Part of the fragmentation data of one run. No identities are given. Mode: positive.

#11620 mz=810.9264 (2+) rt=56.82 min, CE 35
665.8236[11],
666.5585[9],
679.8340[45],
680.4658[50],
722.5500[17],
736.2852[95],
737.0539[100],
787.8475[18],
788.5367[19],
793.3718[9],
1065.4124[11],
1164.5470[33],
1165.5516[14],
1221.5277[11]

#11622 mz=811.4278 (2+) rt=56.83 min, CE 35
666.4462[19],
680.3759[64],
722.7900[14],
723.4556[5],
736.7846[100],
737.5585[34],
788.3126[15],
789.1265[9],
793.5893[8],
1066.4059[7],
1164.5258[6],
1165.5574[15],
1166.5530[7],
1222.5217[8]

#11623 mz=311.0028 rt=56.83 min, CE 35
177.0359[4],
202.9727[7],
204.0216[8],
205.0856[14],
209.0726[6],
210.0450[7],
245.1045[29],
246.1396[10],
247.0983[60],
248.1241[8],
268.0134[14],
268.9855[33],
282.2067[11],
283.0322[100]

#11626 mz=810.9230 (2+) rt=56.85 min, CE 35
666.0569[10],
680.0435[48],
680.9623[5],
722.3536[8],
723.1552[6],
736.5711[100],
737.3968[13],
787.8561[6],
788.5196[10],
793.1304[7],
1065.4794[6],
1164.5394[14],
1165.5454[9],
1221.5518[6]

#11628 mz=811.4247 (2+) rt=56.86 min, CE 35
666.1801[9],
666.9924[4],
680.2112[40],
680.9902[12],
722.5905[4],
723.2077[9],
736.9261[100],
737.9058[5],
788.3976[16],
793.6764[8],
1066.5220[7],
1164.4287[5],
1165.4714[14],
1222.4838[5]

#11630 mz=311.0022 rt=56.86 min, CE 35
203.0226[8],
204.0286[8],
205.0576[15],
209.0743[5],
210.1615[7],
243.8311[5],
245.0030[31],
246.0433[12],
247.0301[65],
248.1378[9],
267.9429[14],
268.9437[38],
282.1356[13],
282.9987[100]

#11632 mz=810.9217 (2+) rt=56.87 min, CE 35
666.0812[24],
679.8454[51],
680.4632[48],
722.3447[14],
722.9825[11],
736.2888[100],
736.9777[91],
787.7888[20],
788.6025[24],
793.1493[14],
1065.3792[10],
1164.5105[27],
1165.4380[15],
1221.4760[12]

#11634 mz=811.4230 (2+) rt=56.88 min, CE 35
666.1808[11],
680.3843[58],
722.9875[15],
736.4473[23],
737.0721[100],
788.5528[20],
794.0554[6],
1065.5493[5],
1066.5068[7],
1164.5083[8],
1165.5273[14],
1166.5892[6],
1221.6384[4],
1222.5228[7]

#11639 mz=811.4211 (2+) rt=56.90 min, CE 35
666.1926[14],
666.9437[6],
680.2411[49],
680.9637[14],
722.8318[13],
736.7913[100],
737.4371[29],
788.4854[21],
794.1003[6],
1066.4487[6],
1164.4722[9],
1165.4899[20],
1166.4293[6],
1222.5631[8]

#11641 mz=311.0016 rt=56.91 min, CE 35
178.0355[4],
203.0266[5],
203.9684[7],
205.0597[14],
209.1254[5],
210.1545[6],
245.0993[30],
246.1090[10],
247.0765[63],
248.1326[9],
267.9926[11],
269.0370[32],
282.2077[14],
283.0464[100]

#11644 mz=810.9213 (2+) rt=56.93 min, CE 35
665.9789[23],
679.8253[41],
680.4779[47],
722.4106[12],
723.0513[12],
727.7642[9],
736.3886[100],
736.9969[69],
788.0618[26],
793.2311[11],
1065.3757[13],
1164.4984[28],
1165.5321[14],
1221.5521[11]

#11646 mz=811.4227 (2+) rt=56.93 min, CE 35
666.5840[9],
679.8188[7],
680.4766[45],
722.8212[14],
728.0281[7],
736.7693[100],
737.4428[30],
788.5199[21],
793.6551[8],
1066.4431[6],
1164.4941[8],
1165.4762[17],
1166.5181[6],
1222.5663[6]

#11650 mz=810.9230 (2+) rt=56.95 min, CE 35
666.0342[22],
680.0698[79],
680.9088[11],
722.5735[18],
736.3472[100],
737.0576[77],
788.0980[35],
793.5616[14],
994.3098[8],
1065.5012[13],
1164.4890[29],
1165.4575[12],
1221.4966[10],
1222.5157[8]

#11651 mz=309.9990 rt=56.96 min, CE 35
175.0447[3],
177.0151[6],
201.9524[10],
203.9580[18],
208.2076[5],
209.1942[5],
211.1610[4],
239.9246[4],
244.1463[28],
245.2225[6],
246.0674[54],
247.1886[7],
267.9867[49],
282.0427[100]

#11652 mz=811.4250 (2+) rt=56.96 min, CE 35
666.1912[8],
680.2598[33],
681.0217[10],
722.8120[8],
723.5444[4],
736.9144[100],
788.5582[15],
793.2364[4],
793.9736[6],
1066.4631[6],
1164.5164[5],
1165.4843[15],
1166.5796[5],
1222.5160[5]

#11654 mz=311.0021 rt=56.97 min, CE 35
201.9797[4],
202.9495[8],
203.9987[6],
204.9897[13],
209.1404[5],
210.0754[6],
245.0733[30],
246.1282[12],
247.0755[55],
248.1400[9],
267.9762[12],
268.9615[35],
282.0522[8],
282.9475[100]

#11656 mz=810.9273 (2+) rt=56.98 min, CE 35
666.0173[25],
680.0746[92],
681.0142[9],
722.6039[20],
727.7408[9],
736.2919[97],
737.0641[100],
787.7791[12],
788.5641[20],
793.1452[13],
1065.3848[12],
1164.4753[28],
1165.4753[20],
1221.4883[11]

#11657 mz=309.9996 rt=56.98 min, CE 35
175.1599[2],
177.0789[6],
201.9587[7],
203.9437[21],
208.1461[5],
209.0857[5],
211.2350[4],
240.0316[3],
244.0284[26],
245.2142[7],
246.0799[55],
247.1579[8],
267.9921[46],
282.0095[100]

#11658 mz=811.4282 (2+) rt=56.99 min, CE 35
666.2164[18],
680.3781[64],
722.8428[11],
736.8091[100],
737.5372[21],
788.3317[16],
788.9886[8],
793.5698[11],
802.1017[5],
1066.4939[6],
1164.5083[8],
1165.4641[17],
1166.5715[7],
1222.6476[7]

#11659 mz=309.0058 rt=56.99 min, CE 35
175.0825[6],
176.0627[5],
201.9971[12],
203.0087[21],
209.0479[10],
210.1423[8],
244.0215[8],
245.0305[85],
246.0914[15],
265.9732[11],
267.0368[35],
280.1193[10],
280.9911[100],
282.0029[3]

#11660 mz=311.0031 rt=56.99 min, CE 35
178.0445[4],
203.0829[8],
203.9792[8],
205.0873[14],
209.0781[5],
210.0654[5],
245.0219[31],
246.0779[13],
247.0571[56],
248.1426[8],
267.9679[16],
269.0296[39],
282.1202[13],
283.0161[100]

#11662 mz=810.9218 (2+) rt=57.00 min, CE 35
665.7780[10],
666.4479[9],
679.8322[37],
680.5209[27],
722.6308[14],
736.5660[100],
737.4646[12],
788.0491[17],
793.5035[10],
1065.3325[9],
1164.5376[22],
1165.5359[11],
1221.4288[8],
1222.4913[5]

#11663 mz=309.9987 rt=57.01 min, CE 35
175.0357[3],
176.9552[5],
201.9568[10],
203.9739[21],
208.1418[5],
209.2097[6],
211.0850[3],
240.0361[3],
244.1157[27],
245.0319[4],
246.0422[56],
247.1034[7],
267.9580[45],
282.0016[100]

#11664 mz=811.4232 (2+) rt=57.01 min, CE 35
666.1947[12],
679.8834[13],
680.6528[43],
723.0275[13],
736.8122[100],
737.5216[23],
788.5138[25],
793.2925[5],
793.9818[8],
1066.4921[7],
1164.5598[8],
1165.5181[17],
1166.6276[5],
1222.5269[7]

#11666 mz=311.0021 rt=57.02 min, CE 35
202.9248[7],
203.9335[8],
205.0536[13],
209.1993[5],
210.1538[5],
211.0941[3],
245.0797[31],
246.0816[9],
247.0917[60],
248.1740[7],
267.9916[13],
268.9955[38],
282.0192[10],
282.9999[100]

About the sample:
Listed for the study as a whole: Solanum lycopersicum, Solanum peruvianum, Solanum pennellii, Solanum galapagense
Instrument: LTQ-FT (Thermo Fisher Scientific)
This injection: cultivar: Micro-Tom; tissue: fruit; organism: Solanum lycopersicum
Data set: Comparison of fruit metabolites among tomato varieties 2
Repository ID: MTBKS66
